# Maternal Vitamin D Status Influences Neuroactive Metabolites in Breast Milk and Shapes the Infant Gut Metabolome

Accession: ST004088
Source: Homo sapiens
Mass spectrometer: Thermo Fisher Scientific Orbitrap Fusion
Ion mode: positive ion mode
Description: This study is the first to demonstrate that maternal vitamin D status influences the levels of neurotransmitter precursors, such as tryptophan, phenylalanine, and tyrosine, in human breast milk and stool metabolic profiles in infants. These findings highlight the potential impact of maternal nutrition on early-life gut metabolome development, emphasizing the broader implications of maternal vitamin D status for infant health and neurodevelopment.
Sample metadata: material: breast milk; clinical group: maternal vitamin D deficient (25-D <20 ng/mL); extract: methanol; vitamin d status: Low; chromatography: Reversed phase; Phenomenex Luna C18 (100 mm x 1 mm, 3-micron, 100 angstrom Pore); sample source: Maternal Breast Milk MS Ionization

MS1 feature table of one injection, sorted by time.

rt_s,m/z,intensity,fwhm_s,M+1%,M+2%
1838,641.4780,1.5e4,9,-,-
1838,141.9833,2.5e4,27,-,-
1838,137.0249,1.8e4,11,-,-
1839,139.9879,6.6e4,47,-,-
1840,111.0203,7.3e4,9,-,-
1840,434.3013,1.7e4,2,-,-
1840,643.5865,1.7e4,7,-,-
1845,371.3005,2.0e4,7,-,-
1848,146.9803,8.9e4,8,-,-
1851,371.3000,1.6e4,7,-,-
1854,123.9644,1.3e4,8,-,-
1855,338.3417,9.1e4,3,22,-
1855,477.3962,9.0e4,3,31,-
1855,139.9879,7.1e4,8,-,-
1855,477.4052,6.2e4,3,8,-
1855,485.3839,4.1e4,2,-,-
1855,604.4857,3.3e4,2,-,-
1855,129.0546,3.2e4,16,-,-
1855,617.4803,3.2e4,3,43,-
1855,615.4647,3.2e4,2,45,-
1855,425.3987,2.8e4,3,-,-
1855,543.4076,2.7e4,3,-,-
1855,648.5399,2.7e4,3,56,-
1855,604.5141,2.5e4,3,-,-
1855,147.0652,2.5e4,67,-,-
1855,195.0877,2.4e4,63,-,-
1855,545.4234,2.1e4,2,-,-
1855,551.6316,1.9e4,2,-,-
1855,371.2953,1.8e4,3,-,-
1855,547.4388,1.7e4,3,46,-
1855,473.3839,1.6e4,4,37,-
1855,631.5134,1.6e4,3,44,-
1855,165.9910,1.5e4,29,-,-
1855,577.3946,1.5e4,2,42,-
1855,470.4203,1.5e4,3,-,-
1855,525.2880,1.4e4,2,-,-
1855,561.4178,1.4e4,3,-,-
1855,533.3867,1.3e4,3,-,-
1855,284.2948,1.2e4,4,-,-
1855,531.4074,1.2e4,4,-,-
1855,524.3741,1.2e4,6,-,-
1855,454.3970,1.2e4,3,-,-
1855,641.5708,1.2e4,4,-,-
1855,605.4260,1.1e4,3,-,-
1855,371.3006,1.6e4,2,-,-
1858,111.0203,8.3e4,3,-,-
1858,160.0969,2.4e4,5,-,-
1859,146.9803,9.0e4,4,-,-
1859,434.3011,1.7e4,15,-,-
1859,503.4307,1.3e4,4,-,-
1859,533.3870,1.2e4,3,28,-
1860,139.9879,6.5e4,9,-,-
1860,371.3008,2.0e4,5,-,-
1863,605.4260,1.4e4,3,-,-
1864,129.0546,3.0e4,4,-,-
1864,146.9803,8.7e4,3,-,-
1864,641.4779,1.4e4,4,-,-
1864,111.0203,8.6e4,3,-,-
1866,639.5553,1.6e4,2,-,-
1867,129.0546,3.1e4,8,-,-
1868,111.0203,8.8e4,2,-,-
1868,307.6914,2.6e4,33,-,-
1868,308.6892,1.3e4,9,-,-
1869,146.9803,8.6e4,9,-,-
1869,139.9879,6.6e4,2,-,-
1871,550.6281,4.4e4,3,-,-
1871,500.4121,1.4e4,4,-,-
1871,525.2878,1.2e4,3,-,-
1872,371.3007,2.2e4,11,-,-
1874,111.0203,9.3e4,4,-,-
1874,132.1019,2.7e4,2,-,-
1874,160.0969,2.5e4,2,-,-
1875,129.0546,2.8e4,3,-,-
1876,371.2995,1.4e4,3,-,-
1877,499.4183,9.5e4,4,-,-
1877,146.9803,8.3e4,4,-,-
1877,336.3261,2.2e4,5,-,-
1877,643.5868,2.0e4,2,-,-
1877,577.3950,1.6e4,5,-,-
1877,434.3007,1.4e4,4,-,-
1877,531.4071,1.4e4,9,-,-
1877,524.3742,1.4e4,4,82,-
1877,174.0761,1.4e4,5,-,-
1880,434.3011,1.6e4,5,-,-
1881,307.1900,1.0e5,17,-,-
1881,112.0180,4.8e4,11,-,-
1881,308.1878,4.1e4,10,37,-
1881,129.0546,3.2e4,8,-,-
1881,184.9856,2.8e4,7,-,-
1881,171.1492,2.3e4,140,12,-
1881,328.7012,1.7e4,3,-,-
1881,191.1642,1.6e4,2,-,-
1881,234.0972,1.6e4,9,-,-
1881,118.0863,1.5e4,2,-,-
1881,163.1329,1.5e4,2,-,-
1881,328.2047,1.3e4,4,-,-
1881,111.5220,1.3e4,4,-,-
1881,100.5100,1.8e4,10,-,-
1884,112.0180,2.6e4,3,-,-
1886,114.0914,4.1e4,50,-,-
